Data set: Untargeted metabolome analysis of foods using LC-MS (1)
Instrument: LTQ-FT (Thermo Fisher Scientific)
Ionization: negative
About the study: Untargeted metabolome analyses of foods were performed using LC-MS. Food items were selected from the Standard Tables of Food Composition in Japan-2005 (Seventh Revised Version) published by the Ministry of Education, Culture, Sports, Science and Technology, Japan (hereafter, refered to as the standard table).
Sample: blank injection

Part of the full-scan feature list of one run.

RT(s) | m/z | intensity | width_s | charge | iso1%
6297 | 425.241 | 4.4e3 | 63 | - | -
6297 | 505.376 | 3.9e3 | 198 | - | -
6297 | 405.287 | 3.1e3 | 190 | - | -
6297 | 1017.227 | 2.8e3 | 74 | - | -
6297 | 633.291 | 2.6e3 | 203 | - | -
6297 | 1239.287 | 2.2e3 | 91 | - | -
6303 | 613.813 | 3.7e3 | 44 | - | -
6309 | 771.572 | 2.0e4 | 8 | 1 | 26
6309 | 625.641 | 1.9e4 | 11 | 1 | 23
6309 | 364.799 | 1.1e4 | 11 | - | -
6309 | 609.647 | 1.0e4 | 8 | - | -
6309 | 738.574 | 7.5e3 | 8 | - | -
6309 | 769.576 | 7.5e3 | 8 | - | -
6309 | 885.512 | 4.8e3 | 11 | - | -
6309 | 407.782 | 4.6e3 | 11 | - | -
6309 | 1135.365 | 4.6e3 | 11 | - | -
6309 | 681.576 | 4.4e3 | 11 | - | -
6309 | 586.709 | 4.1e3 | 16 | - | -
6309 | 553.712 | 3.6e3 | 11 | - | -
6309 | 987.437 | 3.4e3 | 11 | - | -
6309 | 1249.309 | 2.8e3 | 19 | 1 | 71
6309 | 391.786 | 2.2e3 | 16 | - | -
6309 | 362.804 | 2.2e3 | 13 | - | -
6312 | 336.858 | 2.7e5 | 16 | 1 | 2
6312 | 628.719 | 1.9e5 | 13 | 1 | 9
6312 | 482.789 | 1.5e5 | 13 | 1 | 4
6312 | 774.649 | 7.3e4 | 11 | 1 | 19
6312 | 626.724 | 4.2e4 | 13 | 1 | 41
6312 | 480.794 | 2.8e4 | 13 | 1 | 50
6312 | 334.863 | 2.5e4 | 16 | 1 | 5
6312 | 190.928 | 2.3e4 | 13 | - | -
6312 | 920.580 | 2.3e4 | 11 | 1 | 19
6312 | 618.690 | 2.3e4 | 10 | - | -
6312 | 554.719 | 2.2e4 | 13 | 1 | 8
6312 | 772.653 | 2.0e4 | 11 | 1 | 45
6312 | 700.649 | 1.5e4 | 13 | 1 | 18
6312 | 408.789 | 1.5e4 | 11 | - | -
6312 | 1066.512 | 1.3e4 | 11 | 1 | 31
6312 | 846.580 | 9.7e3 | 11 | 1 | 25
6312 | 1212.442 | 9.1e3 | 11 | - | -
6312 | 978.477 | 8.9e3 | 11 | 1 | 36
6312 | 918.585 | 8.7e3 | 11 | 1 | 40
6312 | 517.721 | 8.5e3 | 19 | - | -
6312 | 843.501 | 8.3e3 | 11 | 1 | 37
6312 | 614.743 | 7.8e3 | 19 | - | -
6312 | 697.571 | 7.4e3 | 11 | - | -
6312 | 750.210 | 7.3e3 | 19 | - | -
6312 | 612.651 | 7.3e3 | 19 | - | -
6312 | 764.620 | 7.2e3 | 13 | 1 | 32
6312 | 479.711 | 6.7e3 | 19 | 1 | 29
6312 | 1103.373 | 6.6e3 | 11 | - | -
6312 | 747.096 | 6.5e3 | 19 | - | -
6312 | 989.432 | 6.3e3 | 11 | - | -
6312 | 748.650 | 5.9e3 | 19 | - | -
6312 | 992.510 | 5.9e3 | 11 | - | -
6312 | 698.654 | 5.8e3 | 11 | - | -
6312 | 262.858 | 5.7e3 | 19 | - | -
6312 | 623.646 | 5.6e3 | 11 | 1 | 30
6312 | 690.513 | 5.5e3 | 24 | - | -
6312 | 483.788 | 5.5e3 | 11 | - | -
6312 | 844.584 | 5.4e3 | 11 | 2 | 62
6312 | 959.691 | 5.4e3 | 19 | - | -
6312 | 616.695 | 5.3e3 | 11 | 1 | 20
6312 | 675.754 | 5.2e3 | 19 | - | -
6312 | 658.638 | 5.1e3 | 19 | - | -
6312 | 673.227 | 5.1e3 | 19 | - | -
6312 | 1120.629 | 5.0e3 | 19 | - | -
6312 | 1124.127 | 5.0e3 | 24 | - | -
6312 | 957.442 | 4.9e3 | 11 | - | -
6312 | 552.724 | 4.8e3 | 13 | 1 | 24
6312 | 1124.409 | 4.8e3 | 11 | - | -
6312 | 518.466 | 4.5e3 | 19 | - | -
6312 | 789.151 | 4.4e3 | 30 | - | -
6312 | 520.716 | 4.3e3 | 16 | - | -
6312 | 1031.443 | 4.2e3 | 13 | - | -
6312 | 1127.649 | 4.2e3 | 27 | - | -
6312 | 552.416 | 4.1e3 | 14 | - | -
6312 | 1064.517 | 4.1e3 | 13 | 1 | 73
6312 | 1210.447 | 3.7e3 | 11 | 1 | 60
6312 | 841.506 | 3.7e3 | 11 | - | -
6312 | 918.507 | 3.6e3 | 11 | - | -
6312 | 1122.375 | 3.5e3 | 30 | - | -
6312 | 486.785 | 3.4e3 | 11 | - | -
6312 | 671.970 | 3.4e3 | 19 | - | -
6312 | 146.938 | 3.3e3 | 13 | - | -
6312 | 624.728 | 3.3e3 | 13 | 1 | 60
6312 | 1101.377 | 3.2e3 | 13 | - | -
6312 | 615.794 | 3.2e3 | 19 | - | -
6312 | 479.854 | 3.2e3 | 19 | - | -
6312 | 394.588 | 3.2e3 | 16 | - | -
6312 | 976.482 | 3.2e3 | 16 | 1 | 54
6312 | 559.455 | 3.2e3 | 19 | - | -
6312 | 990.514 | 3.2e3 | 11 | - | -
6312 | 324.835 | 3.2e3 | 16 | - | -
6312 | 1125.885 | 3.2e3 | 13 | - | -
6312 | 424.939 | 3.2e3 | 30 | - | -
6312 | 955.446 | 3.1e3 | 13 | - | -
6312 | 352.799 | 3.1e3 | 16 | - | -
6312 | 482.103 | 3.1e3 | 16 | - | -
6312 | 832.545 | 3.0e3 | 11 | - | -
6312 | 1064.442 | 2.9e3 | 11 | - | -
6312 | 463.716 | 2.9e3 | 11 | - | -
6312 | 1214.442 | 2.9e3 | 10 | - | -
6312 | 564.721 | 2.9e3 | 19 | - | -
6312 | 519.589 | 2.8e3 | 19 | 2 | 73
6312 | 460.350 | 2.7e3 | 27 | - | -
6312 | 770.658 | 2.7e3 | 16 | - | -
6312 | 561.637 | 2.7e3 | 19 | - | -
6312 | 518.093 | 2.6e3 | 21 | - | -
6312 | 966.130 | 2.4e3 | 27 | - | -
6312 | 751.776 | 2.4e3 | 21 | - | -
6312 | 674.488 | 2.4e3 | 21 | - | -
6312 | 1348.939 | 2.4e3 | 27 | - | -
6312 | 1354.014 | 2.3e3 | 27 | - | -
6312 | 320.809 | 2.3e3 | 13 | - | -
6312 | 481.781 | 2.2e3 | 19 | 1 | 43
6312 | 502.201 | 2.2e3 | 30 | - | -
6312 | 479.797 | 2.1e3 | 16 | - | -
6312 | 695.575 | 2.0e3 | 16 | - | -
6312 | 1105.375 | 2.0e3 | 13 | - | -
6314 | 326.830 | 2.1e4 | 12 | - | -
6314 | 472.760 | 1.4e4 | 10 | - | -
6314 | 335.862 | 1.2e4 | 24 | 1 | 13
6314 | 613.806 | 1.0e4 | 10 | - | -
6314 | 690.531 | 1.0e4 | 18 | - | -
6314 | 519.214 | 9.3e3 | 19 | 1 | 31
6314 | 843.105 | 9.1e3 | 19 | - | -
6314 | 562.955 | 8.8e3 | 19 | - | -
6314 | 964.835 | 8.3e3 | 19 | - | -
6314 | 562.076 | 8.1e3 | 19 | - | -
6314 | 328.827 | 7.4e3 | 12 | - | -
6314 | 962.256 | 7.3e3 | 19 | - | -
6314 | 516.977 | 7.2e3 | 19 | - | -
6314 | 789.175 | 6.5e3 | 16 | - | -
6314 | 561.200 | 6.4e3 | 19 | - | -
6314 | 967.427 | 6.4e3 | 19 | - | -
6314 | 677.025 | 6.3e3 | 19 | - | -
6314 | 552.429 | 6.2e3 | 16 | - | -
6314 | 560.326 | 6.1e3 | 19 | - | -
6314 | 613.793 | 5.5e3 | 27 | - | -
6314 | 563.836 | 5.0e3 | 19 | - | -
6314 | 424.948 | 4.9e3 | 19 | - | -
6314 | 610.573 | 4.8e3 | 19 | - | -
6314 | 394.595 | 4.8e3 | 16 | - | -
6314 | 481.137 | 4.8e3 | 21 | - | -
6314 | 1381.029 | 4.7e3 | 24 | - | -
6314 | 541.711 | 4.6e3 | 33 | - | -
6314 | 620.687 | 4.5e3 | 10 | - | -
6314 | 502.209 | 4.2e3 | 16 | - | -
6314 | 839.173 | 4.2e3 | 19 | - | -
6314 | 518.840 | 4.1e3 | 19 | - | -
6314 | 920.700 | 4.0e3 | 16 | - | -
6314 | 847.072 | 4.0e3 | 19 | 2 | 61
6314 | 613.695 | 4.0e3 | 19 | - | -
6314 | 846.077 | 3.9e3 | 19 | - | -
6314 | 460.359 | 3.9e3 | 24 | - | -
6314 | 1104.833 | 3.8e3 | 21 | - | -
6314 | 632.714 | 3.5e3 | 13 | - | -
6314 | 352.854 | 3.4e3 | 24 | - | -
6314 | 483.074 | 3.3e3 | 21 | - | -
6314 | 483.723 | 3.1e3 | 19 | - | -
6314 | 525.717 | 3.1e3 | 24 | - | -
6314 | 308.809 | 3.0e3 | 16 | - | -
6314 | 480.495 | 3.0e3 | 16 | - | -
6314 | 470.765 | 3.0e3 | 10 | - | -
6314 | 560.762 | 2.9e3 | 19 | - | -
6314 | 562.515 | 2.7e3 | 19 | - | -
6314 | 450.507 | 2.7e3 | 19 | - | -
6314 | 218.868 | 2.6e3 | 27 | - | -
6314 | 368.287 | 2.6e3 | 24 | - | -
6314 | 840.154 | 2.5e3 | 16 | - | -
6314 | 516.236 | 2.5e3 | 16 | - | -
6314 | 745.548 | 2.2e3 | 12 | - | -
6314 | 519.964 | 2.2e3 | 19 | - | -
6314 | 448.542 | 2.0e3 | 15 | - | -
6314 | 180.899 | 2.0e3 | 10 | - | -
6316 | 690.497 | 5.2e3 | 12 | - | -
6316 | 789.133 | 3.6e3 | 10 | - | -
6316 | 469.781 | 2.8e3 | 30 | - | -
6316 | 1380.958 | 2.4e3 | 19 | - | -
6316 | 463.795 | 2.3e3 | 33 | - | -
6316 | 615.711 | 2.1e3 | 28 | - | -
6319 | 453.786 | 4.6e3 | 21 | - | -
6319 | 436.729 | 2.3e3 | 30 | - | -
6319 | 642.643 | 2.2e3 | 28 | - | -
6321 | 307.856 | 4.5e3 | 36 | - | -
6321 | 609.725 | 4.0e3 | 30 | - | -
6321 | 570.714 | 3.8e3 | 32 | - | -
6321 | 599.717 | 3.0e3 | 27 | - | -
6324 | 317.864 | 5.2e3 | 24 | - | -
6324 | 424.783 | 3.5e3 | 21 | - | -
6324 | 235.926 | 3.1e3 | 42 | - | -
6327 | 375.870 | 2.5e3 | 37 | - | -
6330 | 789.161 | 2.2e3 | 25 | - | -
6333 | 613.835 | 3.3e3 | 21 | - | -
